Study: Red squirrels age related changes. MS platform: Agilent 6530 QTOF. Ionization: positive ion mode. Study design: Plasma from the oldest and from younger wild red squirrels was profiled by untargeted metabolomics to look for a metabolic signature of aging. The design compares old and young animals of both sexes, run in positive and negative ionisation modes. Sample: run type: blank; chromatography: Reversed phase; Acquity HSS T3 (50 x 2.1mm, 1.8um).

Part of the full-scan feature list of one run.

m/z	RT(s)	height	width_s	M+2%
574.388	1379	5.2e4	2	-
637.497	1379	5.0e4	3	-
552.404	1379	3.8e4	3	-
587.430	1379	3.4e4	4	-
465.390	1380	3.1e4	3	-
293.247	1380	2.3e4	3	-
497.362	1380	2.3e4	9	-
517.388	1381	1.2e5	7	-
593.476	1381	4.9e4	12	-
495.403	1381	2.9e4	4	-
473.361	1382	2.8e4	11	-
449.361	1384	3.5e4	4	-
279.232	1384	2.3e4	15	-
617.477	1385	8.1e5	6	-
595.492	1385	8.0e4	7	-
577.484	1385	6.6e4	5	16
393.297	1387	2.8e4	6	-
365.246	1388	1.7e5	3	3
343.264	1388	1.3e5	3	3
360.291	1388	2.8e4	3	-
413.267	1388	8.3e5	4	4
803.545	1388	5.7e5	3	15
391.285	1388	2.4e5	3	-
436.343	1388	2.7e4	4	-
149.023	1388	2.4e4	3	-
798.565	1389	3.3e4	4	-
569.421	1389	2.7e4	4	-
319.264	1390	5.1e5	3	3
341.246	1390	1.5e5	3	-
519.404	1390	1.4e5	3	-
287.238	1390	4.0e4	3	-
179.109	1390	3.3e4	3	-
788.547	1392	4.7e4	4	-
619.493	1392	4.7e5	9	-
281.248	1392	6.1e4	7	3
295.264	1393	1.7e5	3	3
167.109	1393	4.0e4	3	-
263.237	1393	3.4e4	3	-
810.530	1394	2.4e4	5	-
597.454	1394	8.6e4	4	-
423.254	1394	5.9e4	4	38
621.499	1394	4.3e4	9	5
545.419	1394	3.7e4	11	-
818.550	1394	3.0e4	3	-
836.545	1395	3.1e4	3	-
323.227	1395	3.0e4	4	-
796.551	1396	2.3e5	3	-
774.569	1396	2.5e5	3	12
756.556	1396	4.4e4	3	16
367.263	1397	2.4e4	3	-
583.257	1398	1.3e5	4	-
338.343	1398	9.8e4	3	-
585.272	1398	7.9e4	4	6
360.325	1398	5.5e4	3	-
645.293	1398	3.8e4	4	17
607.254	1398	3.2e4	5	9
647.512	1399	4.5e4	4	9
844.549	1399	4.6e4	5	-
822.565	1400	9.8e4	6	-
820.549	1400	5.9e4	5	-
877.728	1401	5.1e4	10	-
321.279	1402	7.0e4	3	-
800.579	1403	7.4e4	8	-
816.575	1403	2.7e4	6	-
798.565	1403	1.0e5	12	-
673.529	1404	1.2e5	3	10
453.335	1404	4.4e4	5	7
175.622	1404	4.1e4	4	-
369.351	1404	2.3e4	14	6
661.528	1409	2.8e4	4	12
297.279	1410	4.6e4	3	-
816.576	1411	4.4e4	4	-
599.467	1412	3.4e4	12	-
671.574	1412	2.7e4	14	25
879.740	1414	4.6e4	9	-
935.732	1414	3.9e4	13	25
802.599	1416	1.1e5	4	15
824.581	1416	7.9e4	4	-
784.586	1416	2.6e4	5	23
485.361	1417	6.4e4	3	7
901.730	1417	3.2e4	8	-
445.369	1417	3.1e4	3	10
877.728	1417	1.0e5	9	-
143.959	1417	5.4e4	40	-
903.743	1417	5.3e4	9	31
848.579	1419	3.5e4	9	-
675.546	1420	6.6e5	4	9
697.528	1420	2.8e5	4	9
357.250	1420	6.4e4	4	-
877.727	1423	8.8e4	4	-
903.743	1423	4.9e4	4	33
184.986	1423	4.5e4	40	-
901.729	1423	2.9e4	4	-
826.595	1424	2.9e4	13	-
850.596	1424	2.5e4	9	-
701.561	1426	8.0e5	4	11
723.544	1426	3.1e5	4	11
370.257	1426	7.0e4	4	-
379.243	1426	3.1e4	4	-
884.609	1428	4.5e4	4	17
935.733	1429	2.4e4	16	-
877.728	1430	7.0e4	15	-
901.730	1430	2.4e4	15	-
689.561	1432	3.2e5	4	9
711.543	1432	1.6e5	4	10
364.256	1432	3.5e4	4	-
727.576	1434	5.9e4	4	13
469.367	1435	2.4e5	3	5
429.374	1435	7.7e4	3	7
804.556	1435	3.9e4	10	-
754.541	1435	1.1e5	3	13
776.524	1435	3.7e4	4	-
553.393	1437	5.8e4	4	11
730.542	1437	2.3e5	4	11
752.524	1437	1.2e5	4	-
722.556	1438	3.3e4	4	14
168.982	1439	3.8e4	53	-
715.576	1439	2.8e4	4	17
903.743	1440	5.2e4	11	31
84.960	1440	3.2e4	40	-
125.986	1440	7.6e4	40	-
802.538	1442	6.6e4	4	-
778.537	1443	1.0e5	3	-
756.555	1443	1.8e5	4	13
371.265	1444	6.0e4	7	-
725.558	1444	2.3e5	7	-
722.546	1444	2.6e4	5	-
703.576	1445	1.6e6	5	11
780.556	1448	2.7e5	4	-
802.538	1448	8.0e4	4	-
778.537	1449	6.8e4	5	-
768.554	1449	3.2e4	4	-
806.571	1450	2.2e5	5	15
828.553	1450	9.7e4	4	19
706.543	1450	7.6e4	4	10
728.524	1450	2.8e4	3	-
744.555	1451	8.7e4	4	12
766.537	1451	3.3e4	4	-
782.572	1453	6.5e5	4	13
410.762	1453	4.0e4	5	-
804.553	1453	2.2e5	6	-
729.593	1454	3.3e5	4	11
751.574	1455	8.8e4	4	13
384.273	1455	2.5e4	4	-
125.986	1456	5.8e4	13	-
184.986	1456	3.3e4	13	39
168.983	1457	2.8e4	13	6
754.538	1457	1.5e5	4	-
143.959	1457	3.7e4	13	-
385.755	1457	2.8e4	4	-
732.556	1458	3.2e5	4	12
727.573	1458	3.1e4	3	-
705.592	1459	1.1e5	4	10
806.572	1461	1.0e6	4	15
828.554	1461	2.5e5	5	15
422.762	1461	4.3e4	5	-
717.591	1462	4.7e4	4	12
764.534	1462	2.8e4	4	-
804.551	1463	2.1e5	3	-
410.761	1463	3.2e4	3	-
782.570	1464	1.4e6	4	14
758.572	1470	1.5e6	7	13
780.554	1471	2.1e5	5	-
398.762	1471	3.2e4	5	-
808.587	1473	5.7e5	5	14
830.569	1473	1.3e5	5	24
746.570	1474	3.7e4	4	14
806.569	1477	2.2e5	11	-
411.770	1477	3.7e4	7	-
125.986	1478	2.9e4	10	-
784.587	1481	1.5e6	10	14
808.587	1482	4.5e5	4	-
731.608	1482	1.7e5	7	11
766.576	1483	4.1e5	4	14
369.353	1483	1.5e5	5	4
788.560	1483	6.4e4	4	-
830.567	1483	5.8e4	4	-
753.589	1483	2.7e4	4	14
834.600	1483	5.3e4	5	15
796.585	1484	1.2e5	4	14
724.528	1484	7.2e4	4	12
792.590	1484	7.5e4	4	-
818.576	1484	2.6e4	4	-
734.571	1485	2.9e5	4	11
756.552	1485	6.1e4	5	-
742.575	1485	2.5e5	4	12
764.556	1486	5.7e4	5	-
772.586	1487	1.5e5	5	19
794.573	1488	6.3e4	5	-
143.959	1488	3.2e4	7	-
125.986	1488	5.5e4	8	-
168.982	1488	2.4e4	7	-
832.583	1489	6.7e4	5	-
184.985	1489	2.7e4	7	39
810.602	1489	1.6e5	6	15
814.573	1489	2.3e4	4	-
790.573	1490	9.1e4	4	-
768.592	1490	2.8e5	4	13
757.622	1491	8.2e4	4	16
750.543	1492	2.5e4	5	17
744.590	1493	4.4e4	6	15
760.586	1494	1.4e6	6	13
782.568	1496	2.5e5	8	-
399.770	1496	4.0e4	9	-
794.608	1499	2.2e5	6	15
816.588	1499	6.3e4	6	21
834.603	1500	3.3e5	5	17
856.585	1500	1.0e5	5	17
792.577	1501	2.9e4	5	-
125.986	1502	5.0e4	9	-
143.959	1502	2.8e4	9	-
184.986	1502	2.3e4	9	42
770.606	1502	4.8e4	4	17
424.777	1504	2.7e4	5	-
832.584	1504	1.8e5	5	-
810.602	1505	1.1e6	5	15
768.557	1506	2.4e4	4	-
786.602	1510	1.5e6	7	14
744.557	1511	2.3e4	4	14
808.584	1512	2.5e5	9	-
809.598	1512	1.2e5	9	-
412.777	1512	4.1e4	7	-
836.617	1515	1.3e5	5	17
858.599	1515	5.2e4	5	18
720.591	1515	3.5e4	5	12
744.588	1516	4.5e4	5	-
794.603	1516	2.3e4	7	-
774.601	1518	4.3e4	6	16
796.607	1518	4.2e4	7	-
818.604	1520	2.3e4	7	-
143.959	1521	4.1e4	210	-
168.983	1521	3.5e4	210	-
933.718	1521	2.9e4	5	-
184.986	1522	3.6e4	210	-
797.638	1522	2.4e4	9	-
768.588	1523	3.0e4	5	-
746.607	1524	7.1e4	6	12
812.619	1526	6.1e5	6	15
834.601	1526	2.1e5	7	-
425.785	1526	3.6e4	6	-
836.613	1527	6.6e4	8	-
794.606	1529	4.9e4	5	-
759.639	1530	1.9e5	6	13
781.620	1530	5.9e4	6	16
752.560	1531	7.4e4	5	14
639.497	1531	4.0e4	7	12
774.543	1531	2.7e4	5	21
762.603	1532	5.4e4	5	12
784.586	1533	2.9e4	6	-
770.606	1533	3.9e4	6	-
728.560	1535	2.4e4	5	17
933.717	1536	2.9e4	10	-
822.623	1537	2.5e4	7	-
589.481	1538	4.5e4	4	10
818.605	1540	7.9e4	5	-
796.623	1540	1.4e5	5	14
807.635	1542	8.5e4	11	18
785.654	1542	2.6e5	6	14
788.619	1544	4.8e5	6	13
413.786	1544	3.0e4	7	-
810.600	1545	1.9e5	8	-
838.633	1545	4.8e4	6	17
772.622	1545	2.5e4	7	16
811.669	1550	3.9e5	6	15
425.311	1550	2.7e4	7	-
833.652	1550	1.7e5	6	14
822.636	1551	2.7e4	9	-
935.733	1556	3.4e4	21	-
615.498	1557	2.4e5	5	9
773.654	1559	8.0e4	8	14
795.635	1559	2.6e4	8	-
814.634	1560	6.7e4	7	16
836.615	1560	3.2e4	7	-
665.514	1566	3.5e4	6	11
701.550	1568	1.3e5	25	-
937.748	1570	3.5e4	36	23
369.352	1570	2.6e4	33	-
636.559	1572	2.6e4	6	12
641.515	1573	4.1e5	6	9
601.521	1573	2.7e4	6	-
799.672	1575	1.3e5	7	14
821.654	1575	3.9e4	6	-
907.763	1583	3.6e4	19	-
897.699	1583	2.8e4	16	-
703.563	1584	2.4e4	12	13
787.672	1589	2.7e5	7	13
809.654	1590	1.8e5	6	14
591.498	1591	3.3e4	7	10
813.687	1598	3.6e5	7	14
835.669	1598	2.1e5	7	15
426.320	1598	2.8e4	7	-
617.515	1607	3.8e5	6	9
577.521	1607	3.6e4	6	10
835.669	1613	8.7e4	6	15
919.739	1619	2.5e4	29	27
850.673	1620	2.9e4	9	-
704.570	1621	2.4e4	16	-
703.566	1623	4.9e4	17	-
827.702	1624	2.7e4	7	19
643.531	1626	2.4e5	7	10
603.537	1626	2.6e4	7	12
801.686	1630	1.1e5	10	15
823.668	1631	3.9e4	7	17
907.772	1639	5.0e4	122	-
876.696	1644	3.3e4	10	-
909.725	1645	8.6e4	36	-
687.571	1655	2.4e4	19	-
911.731	1657	4.2e4	43	-
915.709	1662	2.4e4	37	-
881.758	1671	2.4e4	106	-
899.789	1671	2.3e4	76	-
929.760	1671	2.7e4	108	-
903.745	1672	2.8e5	76	-
898.787	1672	3.5e4	76	-
815.703	1678	1.7e5	11	14
837.684	1678	4.5e4	7	18
687.570	1692	3.4e4	20	-
701.550	1697	1.1e5	23	-
936.737	1703	4.6e4	43	-
935.734	1706	7.2e4	43	-
645.545	1706	3.3e4	9	15
84.960	1716	3.8e4	209	-
938.751	1720	2.5e4	27	-
878.703	1721	3.9e4	7	22
905.755	1721	1.2e5	42	-
671.576	1721	7.5e4	15	-
937.746	1721	4.7e4	28	-
369.353	1721	2.5e4	37	-
939.019	1723	2.4e4	9	-
143.964	1727	3.1e4	9	-
185.001	1728	2.7e4	9	-
168.994	1728	2.7e4	9	-
84.953	1729	3.6e4	9	-
908.024	1729	4.0e4	9	-
168.983	1732	2.7e4	9	-
143.959	1732	3.1e4	9	-
84.960	1733	3.7e4	9	-
907.769	1734	4.1e4	9	-
184.986	1734	2.7e4	9	-
938.013	1740	3.2e4	18	-
906.011	1743	1.4e5	47	-
650.808	1775	2.8e4	10	-
673.780	1775	2.7e4	11	-
